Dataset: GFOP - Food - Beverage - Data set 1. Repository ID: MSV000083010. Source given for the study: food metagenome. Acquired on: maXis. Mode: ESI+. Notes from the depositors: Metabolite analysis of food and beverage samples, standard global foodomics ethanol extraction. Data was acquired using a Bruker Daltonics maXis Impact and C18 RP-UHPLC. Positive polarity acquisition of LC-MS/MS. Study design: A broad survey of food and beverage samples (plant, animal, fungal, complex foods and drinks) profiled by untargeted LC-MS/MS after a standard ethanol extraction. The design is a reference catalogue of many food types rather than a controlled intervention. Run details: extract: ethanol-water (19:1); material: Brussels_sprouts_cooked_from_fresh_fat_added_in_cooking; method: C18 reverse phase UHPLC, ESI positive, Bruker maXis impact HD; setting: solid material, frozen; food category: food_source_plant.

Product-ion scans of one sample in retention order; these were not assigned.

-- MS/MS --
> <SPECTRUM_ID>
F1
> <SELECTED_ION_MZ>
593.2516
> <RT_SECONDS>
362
308.1208 : 100
309.1243 : 18
310.1277 : 3
326.1309 : 17
327.1343 : 3

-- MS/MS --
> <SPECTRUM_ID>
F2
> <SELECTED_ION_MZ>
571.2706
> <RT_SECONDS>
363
201.0513 : 20
202.0548 : 2
286.1391 : 100
287.1426 : 19

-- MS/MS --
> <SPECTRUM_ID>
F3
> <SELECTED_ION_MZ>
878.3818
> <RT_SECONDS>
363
308.1208 : 100
309.1241 : 18
326.1310 : 16
327.1338 : 3
593.2519 : 3

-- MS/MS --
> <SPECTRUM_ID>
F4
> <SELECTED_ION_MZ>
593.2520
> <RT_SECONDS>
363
286.1393 : 7
308.1212 : 100
309.1247 : 19
310.1295 : 3
326.1311 : 13
327.1337 : 3

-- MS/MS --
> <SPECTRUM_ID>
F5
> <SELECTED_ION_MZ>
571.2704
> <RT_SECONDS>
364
135.0415 : 2
201.0518 : 25
202.0563 : 3
286.1392 : 100
287.1428 : 21

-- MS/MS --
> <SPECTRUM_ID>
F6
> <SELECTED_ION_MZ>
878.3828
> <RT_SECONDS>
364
308.1211 : 100
309.1248 : 18
326.1307 : 12
327.1342 : 3

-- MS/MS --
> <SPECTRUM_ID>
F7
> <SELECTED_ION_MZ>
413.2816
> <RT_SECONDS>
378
107.0839 : 9
119.0837 : 100
120.0871 : 10
133.0620 : 3
135.0786 : 17

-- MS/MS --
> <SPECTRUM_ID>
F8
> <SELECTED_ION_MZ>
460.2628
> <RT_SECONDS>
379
107.0835 : 17
119.0839 : 100
120.0865 : 6
133.0953 : 5
135.0775 : 61
136.0817 : 5

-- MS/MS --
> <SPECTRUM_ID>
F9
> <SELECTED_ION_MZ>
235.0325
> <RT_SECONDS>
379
91.0502 : 3
117.0608 : 3
118.0633 : 21
128.0475 : 12
129.0551 : 4
130.0612 : 5
146.0556 : 7
162.0341 : 100
163.0382 : 9
187.0280 : 6

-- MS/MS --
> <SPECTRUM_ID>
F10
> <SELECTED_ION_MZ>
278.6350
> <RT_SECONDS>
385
104.1059 : 14
124.9978 : 84
130.9987 : 18
136.9295 : 13
146.9994 : 14
154.9398 : 17
172.9492 : 16
180.9559 : 17
181.0222 : 16
184.0711 : 100
190.9613 : 15
198.9660 : 21
216.9752 : 20
240.0977 : 19

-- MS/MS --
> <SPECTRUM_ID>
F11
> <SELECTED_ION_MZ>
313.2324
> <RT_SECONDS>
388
81.0706 : 6
95.0846 : 9
103.0517 : 23
112.0749 : 6
125.0582 : 13
131.0464 : 100
131.0829 : 6
132.0506 : 15
135.0405 : 8
138.0892 : 20
147.1152 : 6
149.0577 : 12
161.0587 : 32
187.0739 : 6

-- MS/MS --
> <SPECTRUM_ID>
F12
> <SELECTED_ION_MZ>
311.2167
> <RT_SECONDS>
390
103.0522 : 25
112.0748 : 4
131.0471 : 100
135.0419 : 7
138.0890 : 21
141.0680 : 17
161.0571 : 26
169.0627 : 24
170.0656 : 4
197.0579 : 9
199.0709 : 7
201.0851 : 3
227.0669 : 15
228.0708 : 3

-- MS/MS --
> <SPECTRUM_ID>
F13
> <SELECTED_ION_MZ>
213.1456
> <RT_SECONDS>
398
79.0532 : 11
81.0698 : 19
91.0526 : 17
93.0682 : 29
97.0270 : 46
105.0424 : 17
105.0687 : 15
111.0428 : 100
116.0602 : 11
121.0629 : 45
121.1003 : 36
131.0831 : 37
149.0940 : 41
167.1047 : 50

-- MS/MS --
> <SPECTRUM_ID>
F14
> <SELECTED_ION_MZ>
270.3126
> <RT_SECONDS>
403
156.1726 : 4
158.1878 : 29
159.1927 : 3
224.1967 : 5
270.3113 : 100

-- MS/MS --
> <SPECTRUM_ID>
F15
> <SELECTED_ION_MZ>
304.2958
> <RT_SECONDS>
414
91.0529 : 77
92.0548 : 4
212.2348 : 100
213.2381 : 12
304.2964 : 80

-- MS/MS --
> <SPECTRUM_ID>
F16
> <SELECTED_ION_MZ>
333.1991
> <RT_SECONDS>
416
98.0561 : 1
105.0318 : 1
135.0425 : 18
136.0444 : 7
137.0504 : 1
145.0632 : 1
149.0594 : 3
159.1160 : 1
208.1598 : 1
209.1691 : 1
331.2036 : 3
333.1990 : 100

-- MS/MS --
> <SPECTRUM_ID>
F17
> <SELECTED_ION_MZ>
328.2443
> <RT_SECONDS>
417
91.0533 : 4
98.0580 : 8
117.0668 : 3
131.0830 : 3
135.0419 : 100
136.0453 : 5
149.0559 : 3
161.1288 : 5
193.1574 : 6
197.1520 : 4
208.1669 : 6
247.2008 : 5
275.1953 : 12
293.2076 : 7

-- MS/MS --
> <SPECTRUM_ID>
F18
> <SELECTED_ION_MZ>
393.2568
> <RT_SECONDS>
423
333.1485 : 5
353.1925 : 6
391.2384 : 5
393.2567 : 100

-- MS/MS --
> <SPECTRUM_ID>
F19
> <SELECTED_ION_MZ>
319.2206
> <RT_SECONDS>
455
317.2041 : 14
319.2204 : 100

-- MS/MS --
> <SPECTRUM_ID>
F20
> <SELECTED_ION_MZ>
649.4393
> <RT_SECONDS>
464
133.0865 : 5
184.0707 : 11
261.2195 : 8
265.2485 : 5
283.2581 : 3
317.1756 : 3
337.0936 : 3
351.1913 : 3
353.2674 : 3
357.2313 : 3
391.2106 : 4
646.3978 : 4
647.3877 : 3
649.4402 : 100

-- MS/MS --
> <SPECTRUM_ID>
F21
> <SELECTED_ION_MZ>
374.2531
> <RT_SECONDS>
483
95.0840 : 17
123.1137 : 11
130.9995 : 30
135.0419 : 35
149.0101 : 59
167.0205 : 28
206.1226 : 13
263.2352 : 13
319.1920 : 12
337.2018 : 100
337.2731 : 12
338.2040 : 15
355.2110 : 18
372.2503 : 15

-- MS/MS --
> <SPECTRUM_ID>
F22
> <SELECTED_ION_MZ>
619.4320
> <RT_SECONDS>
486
289.9412 : 2
331.9513 : 4
351.9539 : 4
393.9660 : 11
413.9732 : 6
415.9660 : 6
455.9834 : 11
457.9789 : 3
475.9896 : 9
477.9827 : 18
539.9980 : 41
541.0029 : 4
558.0107 : 12
619.4312 : 100

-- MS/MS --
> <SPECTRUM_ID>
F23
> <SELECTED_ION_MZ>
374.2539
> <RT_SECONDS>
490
81.0686 : 7
95.0848 : 7
109.0991 : 11
131.0000 : 17
149.0112 : 36
167.0220 : 11
197.1192 : 8
206.1218 : 10
245.2230 : 7
263.2340 : 16
319.1906 : 20
337.2018 : 100
338.2056 : 26
355.2123 : 22

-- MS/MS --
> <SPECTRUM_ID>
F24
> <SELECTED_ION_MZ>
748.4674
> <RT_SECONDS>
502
137.0570 : 22
249.1831 : 26
277.1765 : 100
295.1910 : 10
313.2707 : 27
331.2127 : 15
351.2130 : 15
415.2361 : 10
589.4409 : 77
590.4431 : 32
607.4517 : 37
608.4523 : 16
730.4532 : 12
748.4717 : 10

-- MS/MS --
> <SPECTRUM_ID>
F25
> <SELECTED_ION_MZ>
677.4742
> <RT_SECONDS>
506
133.0838 : 2
147.1167 : 2
184.0714 : 23
339.2862 : 2
549.4839 : 2
577.5129 : 2
677.4728 : 100

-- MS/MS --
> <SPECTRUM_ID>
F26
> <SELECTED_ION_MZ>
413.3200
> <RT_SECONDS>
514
135.0446 : 7
151.0719 : 11
163.1498 : 3
337.2006 : 7
355.2142 : 3
413.3196 : 100

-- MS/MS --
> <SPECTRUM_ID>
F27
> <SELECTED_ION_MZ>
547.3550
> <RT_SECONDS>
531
321.2417 : 2
337.2715 : 3
545.3464 : 4
547.3552 : 100

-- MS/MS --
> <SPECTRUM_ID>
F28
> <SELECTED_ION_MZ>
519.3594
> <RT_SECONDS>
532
109.1024 : 3
517.3431 : 13
519.3589 : 100

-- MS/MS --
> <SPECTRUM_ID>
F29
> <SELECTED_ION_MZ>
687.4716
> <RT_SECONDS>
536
335.2157 : 8
349.1913 : 4
365.1026 : 3
389.2286 : 4
684.4467 : 9
685.4563 : 71
687.4720 : 100

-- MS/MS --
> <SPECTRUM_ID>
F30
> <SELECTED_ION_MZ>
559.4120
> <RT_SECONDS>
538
557.3699 : 11
559.4126 : 100

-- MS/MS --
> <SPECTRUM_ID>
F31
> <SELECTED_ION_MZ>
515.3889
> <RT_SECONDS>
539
83.0847 : 5
213.1052 : 11
339.2856 : 12
515.3856 : 100

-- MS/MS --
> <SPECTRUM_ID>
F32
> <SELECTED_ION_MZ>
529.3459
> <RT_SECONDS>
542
195.1016 : 5
529.3437 : 100

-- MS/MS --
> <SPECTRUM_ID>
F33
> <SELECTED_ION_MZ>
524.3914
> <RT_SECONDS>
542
211.0923 : 15
267.1178 : 4
313.2712 : 11
335.2508 : 3
365.1082 : 3
521.3820 : 10
522.3837 : 11
522.5925 : 100

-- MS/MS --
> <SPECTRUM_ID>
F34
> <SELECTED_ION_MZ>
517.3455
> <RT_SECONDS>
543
181.0838 : 4
201.1462 : 4
209.0788 : 3
237.1089 : 4
313.2753 : 3
317.2037 : 5
337.2708 : 7
373.2251 : 4
515.3196 : 4
517.3448 : 100

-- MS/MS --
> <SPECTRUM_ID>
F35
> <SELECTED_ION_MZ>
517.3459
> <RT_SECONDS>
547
181.0834 : 9
245.1340 : 4
313.2720 : 5
337.2704 : 13
483.3545 : 4
515.3353 : 4
517.3455 : 100

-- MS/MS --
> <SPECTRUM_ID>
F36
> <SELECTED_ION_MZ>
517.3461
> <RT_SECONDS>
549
181.0793 : 4
313.2708 : 2
337.2707 : 4
515.3799 : 2
517.3456 : 100

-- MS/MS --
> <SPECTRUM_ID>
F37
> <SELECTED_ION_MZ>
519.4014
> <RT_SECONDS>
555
95.0846 : 35
119.0815 : 61
135.1138 : 42
147.1135 : 74
163.1095 : 42
217.1420 : 56
337.2749 : 65
339.2871 : 42
428.3516 : 35
501.3856 : 49
517.3456 : 100

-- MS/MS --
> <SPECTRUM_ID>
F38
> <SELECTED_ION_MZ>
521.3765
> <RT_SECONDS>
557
95.0844 : 29
105.0678 : 15
119.0842 : 14
135.1154 : 14
163.1126 : 14
337.2653 : 16
427.3536 : 34
479.2609 : 14
501.3914 : 32
519.3624 : 78
519.4005 : 100
521.3780 : 85

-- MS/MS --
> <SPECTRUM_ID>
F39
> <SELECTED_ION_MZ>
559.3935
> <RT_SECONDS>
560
557.3825 : 5
559.3906 : 100

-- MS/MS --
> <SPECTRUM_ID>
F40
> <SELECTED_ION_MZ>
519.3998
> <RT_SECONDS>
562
109.1017 : 40
131.0835 : 30
319.2259 : 35
337.2722 : 32
427.3562 : 45
501.3756 : 34
517.3414 : 100

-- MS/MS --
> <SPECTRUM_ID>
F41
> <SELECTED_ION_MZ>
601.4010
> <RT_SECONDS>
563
95.0863 : 2
121.1012 : 1
265.1390 : 16
266.1476 : 2
321.1633 : 7
337.2677 : 6
338.2757 : 2
365.0941 : 1
557.4121 : 4
599.3815 : 2
599.5032 : 1
601.4017 : 100

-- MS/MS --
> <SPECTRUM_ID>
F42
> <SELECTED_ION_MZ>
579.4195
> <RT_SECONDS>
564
81.0689 : 14
95.0846 : 21
109.1001 : 15
161.1312 : 59
179.1406 : 24
281.1729 : 79
282.1765 : 26
299.1849 : 79
300.1855 : 14
337.2714 : 100
338.2734 : 21
561.4088 : 46
562.4155 : 18
577.5146 : 45

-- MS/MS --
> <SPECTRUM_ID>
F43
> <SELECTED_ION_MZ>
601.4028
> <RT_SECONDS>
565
81.0702 : 1
263.2329 : 1
265.1399 : 2
321.1652 : 1
337.2682 : 1
338.2756 : 1
365.0991 : 1
557.4040 : 2
563.4226 : 1
599.3832 : 1
601.4014 : 100

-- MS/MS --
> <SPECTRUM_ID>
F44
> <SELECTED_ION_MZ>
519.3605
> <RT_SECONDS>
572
181.0790 : 2
237.1107 : 2
270.3120 : 1
339.2899 : 2
519.3619 : 100

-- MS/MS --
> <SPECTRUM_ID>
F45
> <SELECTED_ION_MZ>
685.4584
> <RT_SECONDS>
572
184.0726 : 4
347.1863 : 2
349.1968 : 13
350.2019 : 3
351.2070 : 4
365.1069 : 2
389.2397 : 1
405.2233 : 6
406.2236 : 1
407.2324 : 2
519.3617 : 1
682.4734 : 1
683.4460 : 14
685.4592 : 100

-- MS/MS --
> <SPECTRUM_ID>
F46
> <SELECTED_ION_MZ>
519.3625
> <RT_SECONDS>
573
270.3108 : 6
339.2782 : 7
505.3818 : 9
519.3615 : 100

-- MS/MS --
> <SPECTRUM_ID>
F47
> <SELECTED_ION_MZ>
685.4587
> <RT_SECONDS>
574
184.0731 : 1
347.1786 : 2
349.1958 : 6
351.2118 : 2
365.1009 : 1
389.2401 : 1
405.2213 : 3
447.2874 : 1
621.4172 : 1
683.4443 : 8
685.4596 : 100

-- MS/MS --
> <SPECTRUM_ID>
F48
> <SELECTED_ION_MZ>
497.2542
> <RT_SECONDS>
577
81.0705 : 2
174.9909 : 2
189.0054 : 3
225.0411 : 4
279.0943 : 2
313.2718 : 14
335.2596 : 3
494.4647 : 4
494.5623 : 100
495.4827 : 3
495.5652 : 41

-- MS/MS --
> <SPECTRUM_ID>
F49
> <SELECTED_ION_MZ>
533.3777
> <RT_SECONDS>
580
133.1010 : 1
195.0976 : 11
203.0542 : 1
251.1241 : 3
252.1244 : 1
339.2881 : 4
365.1058 : 3
533.3773 : 100

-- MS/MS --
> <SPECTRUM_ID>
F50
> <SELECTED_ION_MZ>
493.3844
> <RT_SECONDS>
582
109.0990 : 58
110.1023 : 24
135.1137 : 20
173.1199 : 16
401.3360 : 23
475.3738 : 26
491.3423 : 17
493.3857 : 100

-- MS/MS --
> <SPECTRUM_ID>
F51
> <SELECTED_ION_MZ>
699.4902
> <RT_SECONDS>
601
109.1014 : 8
148.9979 : 13
183.0419 : 18
239.2345 : 11
263.2376 : 9
313.2730 : 22
337.2744 : 8
573.4857 : 69
574.4876 : 25
575.5001 : 96
576.5032 : 48
577.5161 : 100
578.5201 : 23
697.4661 : 11

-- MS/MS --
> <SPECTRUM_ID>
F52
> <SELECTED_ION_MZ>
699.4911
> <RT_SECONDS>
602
95.0845 : 12
109.1007 : 10
135.1154 : 11
183.0421 : 18
239.2357 : 18
263.2337 : 9
265.2548 : 9
313.2711 : 25
573.4847 : 69
574.4886 : 25
575.4991 : 100
576.5021 : 39
577.5142 : 97
578.5220 : 25

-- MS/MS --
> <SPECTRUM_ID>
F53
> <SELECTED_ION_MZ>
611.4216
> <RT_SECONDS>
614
135.1161 : 4
173.1313 : 4
203.0538 : 3
611.4187 : 100

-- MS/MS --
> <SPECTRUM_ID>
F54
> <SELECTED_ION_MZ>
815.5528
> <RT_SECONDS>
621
157.1220 : 2
175.1364 : 2
184.0712 : 3
186.1225 : 2
331.2059 : 3
447.2914 : 4
505.3328 : 4
563.3787 : 2
573.4763 : 5
575.4940 : 3
577.5192 : 3
648.4777 : 3
673.4949 : 2
815.5533 : 100

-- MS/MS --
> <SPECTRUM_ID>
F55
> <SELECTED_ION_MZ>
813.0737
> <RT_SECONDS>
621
99.0794 : 35
117.0893 : 89
184.0704 : 46
186.1230 : 62
313.2005 : 36
365.1059 : 70
447.2948 : 40
505.3308 : 100
563.3828 : 64
573.4462 : 38
573.4905 : 51
621.4134 : 51
647.4771 : 79
679.4570 : 79

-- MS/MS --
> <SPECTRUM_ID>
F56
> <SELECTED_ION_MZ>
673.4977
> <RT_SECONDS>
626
313.2724 : 6
335.2201 : 5
339.2823 : 4
365.1021 : 6
393.2606 : 4
549.4852 : 8
551.4977 : 10
573.4780 : 9
575.5033 : 10
576.5057 : 4
577.5276 : 7
670.4890 : 5
671.4822 : 29
673.4966 : 100

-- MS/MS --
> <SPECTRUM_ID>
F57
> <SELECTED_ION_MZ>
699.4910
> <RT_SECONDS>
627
109.1009 : 7
148.9969 : 13
155.0112 : 7
183.0403 : 20
239.2372 : 15
313.2754 : 18
365.1045 : 7
573.4835 : 59
574.4877 : 27
575.5010 : 82
576.5071 : 30
577.5154 : 100
578.5186 : 19
699.4898 : 10

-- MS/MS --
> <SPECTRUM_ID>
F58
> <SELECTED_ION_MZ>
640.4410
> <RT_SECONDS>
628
203.0515 : 7
640.4395 : 100

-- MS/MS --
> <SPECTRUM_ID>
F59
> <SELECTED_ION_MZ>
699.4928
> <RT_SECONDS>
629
109.0997 : 9
135.1161 : 8
148.9953 : 8
183.0385 : 13
239.2352 : 16
313.2746 : 16
365.1060 : 13
573.4847 : 53
574.4907 : 26
575.4972 : 82
576.5042 : 36
577.5158 : 100
578.5200 : 24
699.4879 : 9

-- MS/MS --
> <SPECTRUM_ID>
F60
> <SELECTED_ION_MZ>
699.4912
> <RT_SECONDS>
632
109.1008 : 9
123.1148 : 11
148.9964 : 10
183.0416 : 18
239.2377 : 20
261.2194 : 10
313.2731 : 19
365.1064 : 16
573.4854 : 62
574.4860 : 27
575.5000 : 91
576.5043 : 34
577.5162 : 100
578.5176 : 18
